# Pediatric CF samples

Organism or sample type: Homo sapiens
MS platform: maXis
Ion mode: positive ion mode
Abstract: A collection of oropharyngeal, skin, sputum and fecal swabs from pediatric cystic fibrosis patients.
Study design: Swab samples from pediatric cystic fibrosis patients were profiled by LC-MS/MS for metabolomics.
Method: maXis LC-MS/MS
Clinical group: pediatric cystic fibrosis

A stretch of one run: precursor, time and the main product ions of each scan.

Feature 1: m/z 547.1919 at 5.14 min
127.1115 2
233.0771 12
234.0787 2
335.1801 2
337.1031 100
338.1055 24
339.1055 2
370.1808 2
545.2476 2
545.3528 2

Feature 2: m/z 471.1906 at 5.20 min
227.0603 51
245.0701 100
261.1089 32
263.0789 97
264.0880 17
283.0818 14
301.0954 84
302.0945 14
319.1022 38
471.1882 59

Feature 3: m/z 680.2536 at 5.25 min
337.1034 46
338.1078 8
339.1061 2
351.2106 1
353.2302 2
365.1346 100
365.1974 1
366.1379 22
367.1470 2

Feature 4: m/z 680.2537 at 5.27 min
337.1031 49
338.1064 10
339.1088 2
351.2119 4
353.2307 3
365.1347 100
365.1960 1
365.2169 2
366.1371 22
367.1388 4

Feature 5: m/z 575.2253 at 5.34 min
98.0716 2
243.0904 4
261.1077 41
262.1122 8
337.1027 100
338.1079 17
365.1326 60
366.1390 10
491.2694 2
519.2939 2

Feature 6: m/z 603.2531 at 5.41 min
241.1137 9
261.1097 22
267.0560 7
273.0768 7
293.1726 7
337.1026 35
338.1076 14
365.1334 100
366.1433 41
375.0651 7

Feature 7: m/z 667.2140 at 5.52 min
227.1381 3
337.1025 68
338.1077 14
353.0980 100
354.1013 22
355.1031 2
489.2091 1
549.2247 2
609.2502 5
664.3687 2

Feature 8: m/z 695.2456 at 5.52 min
235.1269 5
249.1086 4
337.1011 17
338.1023 7
353.1004 89
354.1039 28
365.1342 100
366.1373 24
381.1020 9
381.2155 7

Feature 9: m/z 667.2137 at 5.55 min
169.0970 6
337.1023 47
338.1074 12
353.0991 100
353.2247 4
354.0981 16
365.1391 5
366.1343 4
549.2377 7
609.2642 10

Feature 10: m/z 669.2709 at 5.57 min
337.1034 48
353.0992 100
354.1038 14
357.1410 9
365.1400 15
367.2283 8
549.2232 9
609.2532 12
666.3864 7
669.2640 17

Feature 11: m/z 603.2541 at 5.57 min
175.1116 5
245.1378 6
261.1094 7
262.1095 7
307.1505 7
337.0997 30
365.1354 100
366.1335 18
384.9643 6
425.3436 6

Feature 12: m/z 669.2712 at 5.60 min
169.1003 7
337.1028 100
338.1051 15
353.0977 84
353.1961 11
354.1000 22
549.2307 9
609.2444 13
610.2531 6
669.2712 27

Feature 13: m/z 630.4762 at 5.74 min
177.1122 20
227.1278 17
279.2282 29
288.1622 11
314.1829 11
317.1329 14
319.1849 39
337.1036 100
338.1034 19
442.6813 10

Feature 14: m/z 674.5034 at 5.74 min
149.0605 21
163.0745 83
313.2700 8
333.1654 8
335.1798 9
337.1011 57
343.1541 15
359.2209 9
365.1321 100
365.2350 8

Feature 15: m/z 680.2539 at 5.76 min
243.0945 2
337.1039 57
338.1055 10
339.1108 2
365.1344 100
365.2332 1
366.1392 28
367.1425 4
439.2289 1

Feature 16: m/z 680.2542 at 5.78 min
337.1039 47
337.1620 1
338.1060 8
339.1078 2
365.1339 100
366.1393 26
367.1490 3

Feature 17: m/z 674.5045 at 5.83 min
117.0883 9
163.0753 50
164.0792 10
173.1347 7
178.1177 11
333.2006 9
337.1045 27
359.1351 8
365.1357 100
366.1336 11

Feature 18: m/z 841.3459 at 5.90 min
227.1408 7
339.1930 13
486.6956 8
506.7570 8
721.2980 7
781.3148 31
782.3282 18
782.3820 9
783.3238 8
841.3478 100

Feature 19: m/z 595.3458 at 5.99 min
189.1123 14
213.1127 11
267.1223 20
285.1190 17
337.1037 49
338.1140 13
351.2119 15
365.1410 14
593.3452 14
595.3449 100

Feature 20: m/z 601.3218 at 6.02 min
227.1228 26
245.1377 17
261.1111 19
337.1006 31
365.1358 100
366.1375 14
397.2180 15
413.2165 11
415.2366 13
583.3177 13

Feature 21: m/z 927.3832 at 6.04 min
195.1075 11
263.1928 10
337.1090 25
366.2162 10
523.2883 10
867.3516 18
868.3632 12
922.9534 10
923.0195 37
927.3828 100

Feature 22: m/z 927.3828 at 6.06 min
142.8943 10
145.0938 11
233.0755 11
305.1862 13
337.1002 20
867.3593 28
868.3740 11
923.0111 30
924.0134 34
927.3811 100

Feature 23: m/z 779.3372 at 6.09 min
83.0878 2
199.1499 2
245.1192 2
365.1328 14
401.1463 2
437.1909 100
437.2649 2
438.1949 22
439.1950 5
464.2604 2

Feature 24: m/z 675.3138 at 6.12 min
149.0603 8
163.0758 13
227.1276 4
335.2185 5
337.1023 43
343.1578 4
361.1524 3
363.1810 3
365.1343 100
437.1911 13

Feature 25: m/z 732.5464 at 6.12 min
117.0876 10
175.1351 10
177.0548 100
178.0589 18
247.0563 12
271.0934 12
323.2648 10
413.1989 10
415.2397 14
421.2451 10

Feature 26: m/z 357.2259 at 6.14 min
79.0570 7
105.0339 100
107.0880 13
111.0486 10
121.1010 13
137.0222 7
152.1142 8
163.0750 48
185.0824 8
303.2288 9

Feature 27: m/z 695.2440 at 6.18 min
123.0802 6
335.2379 6
337.1009 34
338.1047 7
381.1307 100
381.2621 6
382.1285 28
418.1986 5
537.3029 5
692.4537 7

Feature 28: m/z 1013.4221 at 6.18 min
163.0786 7
185.1304 6
331.2033 6
337.1009 13
338.1019 8
610.5303 9
780.2030 7
951.0376 6
953.3941 6
1013.4252 100

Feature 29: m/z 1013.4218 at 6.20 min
239.1211 8
337.1121 15
348.1693 8
395.1906 8
545.1479 9
771.5706 9
833.1742 8
953.3983 15
1009.5681 9
1013.4144 100

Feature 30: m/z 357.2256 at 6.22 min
77.0418 10
105.0338 100
121.0283 20
133.1058 9
163.0769 61
173.0944 9
190.9506 12
217.0739 11
319.1033 9
355.1781 9

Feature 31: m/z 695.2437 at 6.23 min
227.1335 3
337.0996 30
337.2341 3
338.1114 5
355.2908 3
365.1322 9
381.1300 100
381.1865 6
382.1331 14
383.1391 5

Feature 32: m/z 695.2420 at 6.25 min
234.1592 8
337.1049 82
338.1149 8
351.2146 9
365.1392 27
381.1294 100
382.1317 28
383.1347 9
407.2166 8
693.3416 8

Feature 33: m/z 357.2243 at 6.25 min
95.0854 12
105.0333 100
105.0738 6
163.0758 34
164.0797 6
172.9427 6
190.9544 7
279.1639 6
339.2282 17
355.2381 8

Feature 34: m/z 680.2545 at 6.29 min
337.1024 49
338.1063 8
339.1191 1
365.1343 100
365.2316 1
366.1371 22
367.1404 3
367.2066 1

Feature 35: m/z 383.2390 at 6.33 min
105.0328 38
149.0598 100
163.0193 13
165.0900 25
199.0428 36
200.0403 12
207.0380 15
208.0486 9
245.1839 10
381.1336 8

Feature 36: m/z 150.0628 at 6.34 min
70.0071 3
77.0396 36
78.0751 2
81.0308 3
95.0498 11
105.0337 100
106.0362 16
107.0423 2
135.1029 3
136.1146 3

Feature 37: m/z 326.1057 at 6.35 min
105.0339 74
106.0366 7
149.0592 100
150.0627 5
181.0339 3
199.0443 16
200.0488 4
207.0490 4
225.0597 14
303.0678 9

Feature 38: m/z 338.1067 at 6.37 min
94.0714 16
105.0322 80
121.9981 17
149.0573 49
151.1138 19
164.9843 15
177.0009 15
233.0313 16
244.1998 16
338.1051 100

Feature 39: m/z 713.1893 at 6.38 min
149.0589 5
337.1044 8
338.1113 3
371.0802 3
389.0877 5
399.0730 100
400.0772 17
417.0848 67
418.0874 13
419.0919 3

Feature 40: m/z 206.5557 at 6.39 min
91.0558 9
93.0038 11
105.0335 39
160.9893 57
179.0020 100
179.9982 11
184.0076 14
197.0125 70
200.0453 9
202.0150 40

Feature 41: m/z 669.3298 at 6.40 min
337.1014 11
353.0768 71
354.0805 9
355.0739 7
355.2111 17
371.2006 10
373.2244 100
374.2281 13
391.2363 36
669.3320 26

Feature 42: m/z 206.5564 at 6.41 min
105.0331 100
147.9830 12
160.9905 33
165.9909 8
179.0009 35
184.0047 16
197.0114 42
199.0424 9
202.0156 9
203.0171 10

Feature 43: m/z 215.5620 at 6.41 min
100.9887 8
105.0331 100
116.9981 17
160.9902 59
179.0033 78
179.1002 8
180.0052 20
184.0031 14
197.0103 83
202.0138 31

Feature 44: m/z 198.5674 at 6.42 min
105.0345 100
106.0421 16
107.0411 19
119.0299 17
141.0503 16
163.0238 31
181.0380 27
183.0477 17
185.0165 16
189.0413 32

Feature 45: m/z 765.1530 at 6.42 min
337.1003 28
338.1125 9
411.2430 5
441.2168 6
448.9946 5
451.0355 28
452.0268 5
469.0450 100
470.0532 14
471.0446 14

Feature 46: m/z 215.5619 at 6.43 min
105.0336 100
151.0675 11
160.9908 35
163.0577 10
179.0007 58
180.0051 11
184.0050 11
197.0117 43
199.0403 15
202.0118 11

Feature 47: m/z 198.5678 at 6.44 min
77.0422 18
101.0244 23
105.0340 87
163.0152 25
163.0282 30
171.0626 21
181.0383 100
183.0342 26
187.0853 25
189.0326 26

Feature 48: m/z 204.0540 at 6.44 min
73.9411 18
105.0337 100
106.0398 22
113.0120 26
144.9358 17
160.9915 63
173.0199 17
179.0032 78
184.0006 42
197.0122 85

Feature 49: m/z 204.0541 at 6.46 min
70.9224 20
105.0331 90
116.9999 15
136.0445 19
160.9894 60
165.0617 18
179.0001 79
179.9964 16
185.0730 17
197.0117 100

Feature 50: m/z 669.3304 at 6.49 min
247.0841 9
337.1003 14
353.0753 21
355.2148 24
371.2093 11
373.2268 100
374.2310 14
391.2359 66
392.2334 8
669.3310 14

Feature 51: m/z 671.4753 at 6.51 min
149.0591 41
163.0756 69
247.0840 22
355.2108 26
373.2233 100
374.2294 21
389.2187 17
391.2336 52
669.3384 23
671.4780 21

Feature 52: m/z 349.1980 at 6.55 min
95.0862 6
105.0324 39
105.0627 11
121.0282 100
121.0996 11
149.0581 35
165.0524 22
167.0270 6
189.0445 7
347.2088 7

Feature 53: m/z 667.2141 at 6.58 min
233.0744 10
335.2242 2
337.1028 100
337.2320 7
338.1057 24
339.1120 3
351.1750 2
353.0956 6
366.1417 2
371.2138 3

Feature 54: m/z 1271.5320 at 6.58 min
337.1007 14
337.1320 9
391.2493 7
443.3012 8
723.4435 8
841.9565 9
883.6158 8
1131.3501 8
1190.5380 8
1271.5283 100

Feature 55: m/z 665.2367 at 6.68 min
233.0755 2
335.2070 4
337.1025 63
338.1039 14
349.1953 3
351.1183 100
352.1217 26
353.2190 3
369.1856 3
663.4076 2

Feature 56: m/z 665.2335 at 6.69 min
337.1042 70
338.1055 14
339.1147 2
351.1182 100
352.1216 22
353.1242 4
353.1965 2
365.1369 4
662.3892 2
663.4485 3

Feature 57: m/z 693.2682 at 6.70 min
91.0569 4
337.1048 8
349.2025 7
351.1196 70
352.1219 27
365.1363 100
366.1371 34
367.1381 6
379.1168 5
527.3124 5

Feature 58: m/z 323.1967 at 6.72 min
91.0523 7
109.0053 84
137.0008 100
138.0004 20
155.0119 15
195.1004 33
210.1101 8
240.9724 8
243.1321 8
271.1089 6

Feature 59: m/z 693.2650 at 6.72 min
133.0899 4
151.0764 4
351.1201 69
352.1210 10
365.1364 100
366.1362 17
367.1324 5
367.1694 7
379.1538 4
381.2513 6

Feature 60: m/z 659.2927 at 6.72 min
133.0858 9
149.0593 16
163.0736 20
331.1847 18
337.1033 36
345.1767 100
346.1796 27
351.1203 17
352.1216 9
365.1341 17

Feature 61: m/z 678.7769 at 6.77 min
133.0853 2
247.2035 1
291.2305 2
337.1032 42
338.1056 8
365.1337 100
365.2649 1
366.1375 20
367.1389 2

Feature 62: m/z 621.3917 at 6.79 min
133.0851 73
165.0913 16
177.1103 30
221.1376 27
247.2066 18
291.2306 41
307.2244 19
337.1016 100
338.1068 34
619.3508 20

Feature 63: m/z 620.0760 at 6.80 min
133.0868 43
177.1130 27
188.1020 12
247.2059 20
291.2290 31
307.2213 12
337.1042 100
338.1068 22
365.1368 12
495.2527 13

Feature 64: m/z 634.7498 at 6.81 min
89.0597 26
133.0869 39
177.1103 50
199.1227 20
247.2078 18
291.2310 50
319.2252 20
337.1019 100
338.1046 21
365.1366 54

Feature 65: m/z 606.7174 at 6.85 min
133.0866 73
177.1121 50
188.1015 22
221.1356 34
291.2296 33
335.2592 20
337.1043 100
365.1326 63
366.1393 25
495.2563 20

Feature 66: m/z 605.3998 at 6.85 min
133.0850 58
177.1116 44
221.1381 23
247.2038 27
261.1097 45
283.1792 20
291.2284 33
337.1005 50
365.1342 100
366.1375 29

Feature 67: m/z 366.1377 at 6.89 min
147.0344 16
163.0658 18
191.0810 15
193.1261 17
243.0947 26
259.1344 26
284.1631 19
307.1333 16
307.2064 17
366.1369 100

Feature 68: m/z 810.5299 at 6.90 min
131.0719 21
133.0861 53
177.1133 48
221.1401 35
247.2008 27
273.2212 24
291.2336 50
335.2582 23
802.0065 28
810.5289 100

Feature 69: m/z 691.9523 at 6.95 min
133.0865 100
165.0924 16
175.0969 22
177.1108 48
221.1427 20
247.2045 31
291.2296 34
335.2552 20
337.1046 15
689.5253 31

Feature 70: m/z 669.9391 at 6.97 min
131.0716 14
133.0858 100
165.0924 17
177.1113 54
247.2039 26
291.2309 69
292.2313 16
327.2019 15
365.1321 15
636.3702 15

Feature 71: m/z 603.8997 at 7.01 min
133.0848 55
177.1105 38
221.1364 16
247.2028 18
261.1072 40
291.2292 22
337.1036 51
365.1345 100
366.1395 21
600.4682 17

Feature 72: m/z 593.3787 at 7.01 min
89.0603 30
133.0854 100
165.0906 45
177.1125 65
209.1156 23
221.1396 21
247.2043 62
283.1763 18
291.2319 55
451.2298 17

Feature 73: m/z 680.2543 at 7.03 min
133.0857 1
291.2321 1
337.1028 56
338.1064 10
339.1089 2
365.1344 100
366.1373 22
367.1412 4

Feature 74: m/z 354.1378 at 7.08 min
105.0329 100
106.0359 6
163.0749 35
199.0443 15
200.0453 5
279.1035 5
303.0725 10
325.0909 6
343.0960 6
344.1075 4

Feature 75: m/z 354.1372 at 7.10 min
95.0872 7
105.0334 100
106.0328 6
163.0740 56
199.0443 22
303.0688 10
325.0883 8
339.2389 6
343.1012 15
345.0992 6

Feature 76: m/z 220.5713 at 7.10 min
77.0366 7
105.0348 53
160.9910 30
176.1013 5
179.0023 37
184.0037 11
197.0129 34
215.0214 100
216.0258 6
217.0903 7

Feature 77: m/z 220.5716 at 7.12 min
105.0325 43
106.0343 7
160.9817 9
165.9949 8
178.9995 22
183.0023 9
184.0064 9
197.0126 57
215.0226 100
216.0225 23

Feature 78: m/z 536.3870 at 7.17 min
89.0623 39
117.0905 22
133.0866 100
177.1112 92
309.1822 19
362.1273 36
365.1292 21
419.2252 22
503.1381 27
533.3416 18

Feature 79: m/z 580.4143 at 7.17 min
117.0920 17
133.0869 100
175.0975 17
177.1127 83
221.1344 27
241.2179 34
365.1364 48
366.1396 18
577.3539 24
578.3682 29

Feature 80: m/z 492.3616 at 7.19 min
89.0656 12
111.0723 10
133.0852 100
175.1175 11
177.1109 77
221.1384 25
283.1732 17
307.2651 13
327.1980 15
489.3074 11

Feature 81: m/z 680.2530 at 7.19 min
243.0995 1
337.1027 34
337.2051 1
338.1052 8
341.2638 3
365.1339 100
366.1375 24
367.1388 3

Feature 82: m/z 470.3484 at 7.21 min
89.0591 24
133.0850 100
177.1125 46
221.1353 18
239.1491 10
283.1756 53
284.1784 8
375.2114 9
451.3595 30
452.3651 14

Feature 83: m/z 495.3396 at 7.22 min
89.0595 16
111.1184 7
133.0851 100
166.0945 7
177.1115 26
221.1405 11
241.2137 53
395.2253 7
419.2326 8
493.3037 12

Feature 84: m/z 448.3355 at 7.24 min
89.0610 32
133.0853 100
134.0859 13
137.0622 12
168.1075 17
177.1116 73
239.1469 13
289.1638 17
393.3539 13
429.2795 11

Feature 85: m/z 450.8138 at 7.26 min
89.0605 64
131.0711 17
133.0854 100
177.1117 58
221.1358 21
239.1462 17
241.2150 71
283.1748 19
337.2051 16
371.2265 18

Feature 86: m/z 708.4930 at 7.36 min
133.0830 1
227.1241 1
365.1328 47
366.1405 10
367.1361 1
393.1624 1
705.4708 2
706.4673 1
708.4935 100

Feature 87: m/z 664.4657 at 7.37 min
184.0718 4
337.1022 3
365.1335 31
366.1369 14
661.4501 3
664.4655 100

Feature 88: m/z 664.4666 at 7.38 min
133.0865 2
184.0733 14
337.1025 2
365.1342 33
366.1368 9
367.1423 3
661.4728 1
664.4667 100

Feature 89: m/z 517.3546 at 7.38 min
89.0585 25
124.0816 16
133.0847 100
166.0887 32
177.1108 67
221.1374 35
283.1758 26
333.1872 26
377.2166 16
419.2154 18

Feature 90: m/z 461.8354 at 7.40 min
89.0594 25
131.0692 14
133.0864 100
177.1112 36
277.1850 14
415.3613 13
425.3478 14
428.7684 15
429.2625 12
459.3241 74

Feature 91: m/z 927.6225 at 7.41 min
117.0897 5
133.0849 12
222.1409 5
316.2902 5
631.4066 6
906.6422 5
923.6763 20
924.6776 15
925.6681 5
927.6228 100

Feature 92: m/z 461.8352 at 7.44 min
89.0606 43
133.0848 100
164.9199 20
177.1112 28
207.1395 16
371.1918 34
428.2805 38
441.3130 23
459.3252 62
460.3308 48

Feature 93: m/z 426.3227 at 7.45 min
89.0611 54
109.1021 21
133.0843 100
177.1118 81
283.1767 20
309.2775 57
310.2801 23
324.3224 95
423.1714 27
424.1792 60

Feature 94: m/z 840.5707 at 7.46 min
89.0590 2
133.0874 1
161.1136 1
177.1127 2
337.0967 2
545.3290 2
631.4336 2
836.6187 6
837.6182 3
840.5737 100

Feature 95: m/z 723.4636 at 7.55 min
293.2083 2
319.2274 3
338.1090 3
355.2805 2
409.2034 2
431.2540 3
663.4528 3
679.4263 3
721.4998 28
723.4652 100

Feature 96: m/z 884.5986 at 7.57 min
131.0858 14
133.0843 16
279.1445 8
319.2229 20
435.2713 9
573.3420 9
587.4105 12
881.5245 9
882.1626 9
884.5921 100

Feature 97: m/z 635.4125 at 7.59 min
319.2206 6
320.2255 3
337.1030 47
338.1063 10
339.1073 3
365.1321 6
591.3776 4
632.4204 4
633.4263 44
635.4127 100

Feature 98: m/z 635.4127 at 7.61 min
319.2253 6
320.2252 3
329.2114 3
337.1048 39
338.1096 12
591.3787 4
632.4264 6
633.4265 47
633.4417 50
635.4120 100

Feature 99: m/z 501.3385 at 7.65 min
133.0995 3
151.1144 3
188.1078 3
217.0925 3
275.1059 3
399.1827 3
443.3375 3
444.3370 4
485.3445 3
501.3375 100

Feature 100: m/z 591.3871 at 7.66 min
157.1037 4
159.0259 3
311.2593 3
338.1166 4
411.3647 3
547.3538 3
589.3288 4
589.3938 75
589.4232 78
591.3856 100

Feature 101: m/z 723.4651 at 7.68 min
261.1107 3
296.2445 3
337.0987 4
399.3137 3
505.1695 3
665.3917 3
679.4377 3
721.4114 3
721.5056 69
723.4651 100

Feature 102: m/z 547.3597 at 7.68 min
233.0733 6
261.1102 16
311.2515 4
337.1029 27
338.1133 8
487.3620 8
488.3624 7
545.3698 100
545.3925 90
547.3586 58

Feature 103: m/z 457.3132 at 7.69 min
135.1276 2
147.1200 4
174.1230 2
275.1084 3
311.2539 2
337.1060 4
338.1042 3
455.2999 2
455.3346 3
457.3123 100

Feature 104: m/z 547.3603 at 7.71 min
153.1337 3
189.1141 4
233.0814 3
311.2479 9
337.1014 26
338.1068 7
487.3516 8
503.3230 5
545.3644 100
547.3594 37

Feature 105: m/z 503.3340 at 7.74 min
139.1102 3
443.3343 13
444.3343 5
445.2295 3
459.3107 4
485.3492 3
501.2499 4
501.3409 100
501.3690 88
503.3343 22

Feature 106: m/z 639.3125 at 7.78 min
269.1312 2
325.1963 100
326.2015 20
327.1958 2
337.1019 76
338.1069 15
339.1098 4
635.4187 2
636.4288 2
637.4060 2

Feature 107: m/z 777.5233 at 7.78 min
180.9896 1
355.2805 95
356.2835 18
357.2902 2
389.1685 4
423.2494 2
445.2308 100
446.2347 22
447.2397 3
775.4709 1

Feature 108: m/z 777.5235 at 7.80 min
184.0752 3
355.2803 95
356.2831 19
357.2874 2
423.2449 2
424.2523 3
445.1739 2
445.2306 100
446.2337 20
447.2447 3

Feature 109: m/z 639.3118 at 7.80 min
269.1337 2
325.1966 100
326.2003 16
337.1029 91
338.1043 19
339.1094 3
355.2683 2
365.1339 2
395.3718 2
636.4127 3

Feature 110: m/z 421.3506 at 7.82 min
106.9923 6
134.9824 17
152.9958 52
154.0006 3
162.9790 44
164.9180 4
180.9882 100
190.8512 3
198.9996 15
237.0497 5

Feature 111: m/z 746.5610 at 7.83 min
164.9224 10
177.1097 10
227.1286 8
355.2780 8
356.2774 7
365.1325 9
389.1653 14
445.2316 100
446.2329 22
746.5565 9

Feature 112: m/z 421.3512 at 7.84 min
106.9868 16
133.0847 4
134.9837 17
151.0975 4
152.9944 99
162.9781 74
180.9892 100
181.9999 5
198.9992 23
237.0545 3

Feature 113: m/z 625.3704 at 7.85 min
133.0857 5
177.1095 3
311.2544 26
312.2558 5
325.1968 38
326.2030 8
337.1028 100
338.1061 18
413.3756 3
623.4034 3

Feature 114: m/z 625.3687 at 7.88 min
133.0852 4
177.1123 5
311.2534 28
312.2596 5
325.1986 16
326.1994 4
337.1025 100
338.1064 21
339.1099 3
623.3871 3

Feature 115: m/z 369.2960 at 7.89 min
95.0835 8
98.9790 7
119.0863 7
123.1179 8
173.0677 8
175.1516 9
286.1390 9
325.3223 10
335.1832 7
369.2938 100

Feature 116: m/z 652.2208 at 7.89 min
311.2522 2
337.1028 100
338.1077 18
339.1057 1
365.1341 17
366.1344 2

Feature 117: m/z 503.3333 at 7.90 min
133.0997 3
193.1196 3
288.2382 3
309.1659 4
443.3292 8
459.3003 3
485.3190 3
486.3366 3
501.3726 100
503.3347 35

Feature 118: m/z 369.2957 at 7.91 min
99.1164 10
119.0847 11
131.0767 9
137.1314 10
161.0289 9
176.1245 8
179.0192 10
213.1258 8
334.2209 11
369.2972 100
